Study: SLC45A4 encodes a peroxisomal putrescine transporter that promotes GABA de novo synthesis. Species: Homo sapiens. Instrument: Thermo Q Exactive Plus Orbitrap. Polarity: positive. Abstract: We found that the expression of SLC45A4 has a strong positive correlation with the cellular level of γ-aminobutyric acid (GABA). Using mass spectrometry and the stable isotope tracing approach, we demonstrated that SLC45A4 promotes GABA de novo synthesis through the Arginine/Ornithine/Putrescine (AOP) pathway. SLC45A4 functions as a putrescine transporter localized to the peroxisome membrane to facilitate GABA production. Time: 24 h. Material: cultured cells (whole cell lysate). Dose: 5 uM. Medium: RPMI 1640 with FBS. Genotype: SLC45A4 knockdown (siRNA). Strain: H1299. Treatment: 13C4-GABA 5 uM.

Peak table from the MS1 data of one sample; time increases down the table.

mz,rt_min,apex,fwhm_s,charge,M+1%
265.955,5.25,5.8e4,52,-,-
282.894,5.25,3.4e4,45,-,-
373.175,5.25,3.2e4,22,-,-
176.139,5.26,1.4e5,10,-,-
238.201,5.26,2.0e5,105,1,13
237.169,5.26,3.2e4,20,-,-
200.201,5.27,1.6e5,113,-,-
115.075,5.27,3.7e4,202,-,-
230.247,5.28,8.5e4,15,-,-
296.242,5.28,5.6e4,40,-,-
224.979,5.28,9.4e4,59,-,-
194.146,5.28,6.2e4,74,-,-
110.060,5.28,4.5e4,234,-,-
237.196,5.28,3.3e4,23,-,-
273.167,5.29,5.4e4,65,-,-
193.002,5.30,6.6e4,9,-,-
179.128,5.30,3.8e4,122,-,-
215.125,5.30,1.1e5,35,-,-
165.112,5.30,6.3e4,86,-,-
156.138,5.31,1.4e5,10,-,-
131.162,5.31,4.3e4,6,-,-
167.106,5.31,4.2e4,197,-,-
200.128,5.31,6.4e4,133,-,-
157.083,5.31,4.8e4,21,-,-
169.133,5.31,4.0e4,156,-,-
144.175,5.31,3.7e4,13,-,-
162.076,5.33,6.7e4,12,-,-
166.107,5.34,1.1e5,12,-,-
156.102,5.34,5.5e4,202,-,-
302.243,5.34,4.9e4,7,-,-
155.154,5.34,4.1e4,73,-,-
432.280,5.35,3.7e4,8,-,-
419.274,5.35,2.8e5,26,-,-
388.253,5.35,4.1e4,14,-,-
344.227,5.38,5.3e4,12,-,-
97.076,5.38,3.2e4,112,-,-
320.895,5.38,3.1e4,29,-,-
98.060,5.38,3.1e4,98,-,-
335.181,5.39,3.9e4,22,-,-
247.166,5.40,2.4e5,144,-,-
284.206,5.40,3.3e4,9,-,-
240.180,5.41,2.0e5,57,-,-
101.079,5.41,3.8e4,140,-,-
136.076,5.42,1.1e5,10,-,-
114.161,5.42,5.4e4,4,-,-
157.170,5.42,5.0e4,12,-,-
280.049,5.43,9.6e4,10,-,-
302.031,5.43,4.4e4,10,-,-
422.289,5.43,3.1e4,16,-,-
148.039,5.44,5.7e4,14,-,-
309.137,5.44,1.1e5,6,-,-
152.070,5.45,3.1e4,40,-,-
247.003,5.46,9.5e4,32,-,-
88.087,5.46,3.3e4,4,-,-
196.154,5.47,2.3e5,148,-,-
178.122,5.47,7.3e4,88,-,-
119.126,5.47,3.6e4,35,-,-
123.044,5.47,3.4e4,11,-,-
90.092,5.48,1.3e5,53,-,-
101.071,5.49,9.7e4,41,-,-
173.078,5.49,1.4e5,26,-,-
138.055,5.49,3.3e4,25,-,-
184.056,5.50,3.3e4,19,-,-
146.980,5.51,1.3e5,135,-,-
104.993,5.52,1.8e5,59,-,-
143.994,5.53,1.3e5,44,-,-
379.993,5.53,7.8e4,23,-,-
96.045,5.53,5.2e4,237,-,-
404.992,5.53,4.3e4,21,-,-
144.982,5.53,2.8e5,134,-,-
356.990,5.54,3.5e4,13,-,-
254.996,5.54,3.4e4,28,-,-
186.024,5.54,3.1e4,29,-,-
262.981,5.55,2.2e5,33,-,-
182.026,5.55,1.2e5,48,-,-
223.058,5.55,9.3e4,47,-,-
297.006,5.55,9.0e4,34,-,-
223.008,5.55,7.1e4,27,-,-
213.970,5.55,4.4e4,26,-,-
159.015,5.56,4.4e4,33,-,-
396.932,5.56,4.4e4,19,-,-
315.963,5.56,4.3e4,33,-,-
203.995,5.57,7.4e4,78,-,-
265.177,5.57,6.6e4,13,-,-
322.005,5.57,4.1e4,23,-,-
264.976,5.57,4.0e4,36,-,-
144.032,5.57,3.9e4,38,-,-
91.053,5.57,3.4e4,30,-,-
322.989,5.58,1.1e5,21,-,-
256.964,5.58,9.1e4,33,-,-
266.955,5.58,5.8e4,40,-,-
214.953,5.58,3.5e4,21,-,-
195.044,5.58,3.2e4,26,-,-
338.967,5.58,2.3e5,25,1,11
282.013,5.58,1.9e5,34,-,-
200.004,5.58,1.8e5,49,-,-
255.980,5.58,1.4e5,35,-,-
239.018,5.58,1.4e5,39,-,-
480.978,5.58,4.8e4,16,-,-
175.985,5.58,4.7e4,25,-,-
240.999,5.58,3.9e4,20,-,-
143.035,5.58,3.4e4,31,-,-
339.017,5.59,2.5e5,32,-,-
202.994,5.59,1.5e5,50,-,-
299.970,5.59,1.5e5,33,-,-
325.019,5.59,8.1e4,31,-,-
420.970,5.59,5.4e4,23,-,-
245.042,5.59,4.9e4,40,-,-
215.157,5.59,3.1e4,35,-,-
323.039,5.59,2.0e5,34,1,23
280.953,5.59,1.5e5,47,-,-
139.018,5.59,7.9e4,33,-,-
496.956,5.59,5.5e4,18,-,-
166.048,5.59,4.5e4,9,-,-
159.659,5.59,3.8e4,28,-,-
283.026,5.59,3.4e4,16,-,-
225.997,5.59,3.3e4,15,-,-
239.977,5.59,3.2e4,37,-,-
340.996,5.60,1.0e5,19,-,-
204.016,5.60,9.2e4,40,-,-
364.016,5.60,8.0e4,18,-,-
197.992,5.60,6.2e4,39,-,-
455.979,5.60,5.2e4,17,-,-
300.023,5.60,3.9e4,26,-,-
283.992,5.60,3.3e4,14,-,-
281.029,5.61,2.0e5,32,-,-
440.002,5.61,6.8e4,16,-,-
239.927,5.61,4.1e4,39,-,-
208.024,5.61,3.5e4,24,-,-
298.994,5.61,5.3e4,31,-,-
165.001,5.61,4.4e4,40,-,-
301.949,5.61,4.0e4,19,-,-
342.975,5.61,3.7e4,24,-,-
103.087,5.61,3.2e4,18,-,-
258.013,5.61,3.1e4,15,-,-
206.027,5.62,2.4e5,42,-,-
137.071,5.62,5.7e4,6,-,-
358.011,5.62,5.7e4,13,-,-
116.986,5.62,4.4e4,30,-,-
414.953,5.62,3.5e4,12,-,-
237.978,5.63,3.1e4,20,-,-
142.035,5.64,2.4e5,41,-,-
283.008,5.64,3.9e4,25,-,-
280.979,5.64,3.5e4,24,-,-
223.041,5.64,3.1e4,22,-,-
282.932,5.64,9.1e4,71,-,-
162.128,5.64,4.9e4,8,-,-
205.993,5.64,3.6e4,68,-,-
224.128,5.65,3.1e4,37,-,-
154.005,5.65,1.1e5,48,-,-
119.090,5.65,1.1e5,10,-,-
257.080,5.67,3.4e4,9,-,-
229.154,5.67,3.1e4,6,-,-
128.071,5.68,3.3e4,40,-,-
72.081,5.68,1.2e5,14,-,-
188.091,5.69,3.4e4,187,-,-
115.619,5.70,3.6e4,10,-,-
249.038,5.71,4.2e4,13,-,-
364.963,5.71,3.1e4,8,-,-
327.974,5.71,3.1e4,11,-,-
74.061,5.71,7.2e4,52,-,-
205.998,5.71,4.6e4,36,-,-
403.960,5.71,4.4e4,11,-,-
127.021,5.71,3.5e4,4,-,-
241.154,5.72,9.8e4,8,-,-
120.056,5.72,3.7e4,158,-,-
248.017,5.72,3.3e4,5,-,-
92.071,5.73,7.1e4,45,-,-
157.133,5.73,3.9e4,165,-,-
148.004,5.73,2.4e5,10,-,-
286.998,5.73,6.7e4,11,-,-
119.126,5.73,3.2e4,6,-,-
230.044,5.74,1.8e5,11,-,-
169.986,5.74,1.2e5,11,-,-
127.021,5.74,4.8e4,2,-,-
413.997,5.74,3.5e4,6,-,-
280.175,5.74,3.1e4,18,-,-
143.048,5.75,2.1e5,9,-,-
245.971,5.75,1.2e5,13,-,-
189.018,5.75,1.0e5,14,-,-
347.006,5.75,6.4e4,12,-,-
362.984,5.75,5.7e4,14,-,-
146.081,5.75,5.2e4,51,-,-
164.128,5.75,4.8e4,10,-,-
228.097,5.75,3.9e4,7,-,-
367.012,5.75,3.7e4,11,-,-
288.983,5.75,3.7e4,6,-,-
149.013,5.75,3.2e4,10,-,-
269.044,5.75,1.7e5,10,-,-
330.009,5.75,1.3e5,8,-,-
251.036,5.75,1.1e5,7,-,-
310.965,5.75,5.4e4,9,-,-
207.028,5.75,4.2e4,22,-,-
265.016,5.76,8.5e4,11,-,-
334.037,5.76,4.9e4,7,-,-
229.994,5.76,6.3e4,13,-,-
132.065,5.76,4.1e4,127,-,-
127.021,5.76,4.0e4,5,-,-
253.066,5.77,8.1e4,9,-,-
87.056,5.77,6.7e4,241,-,-
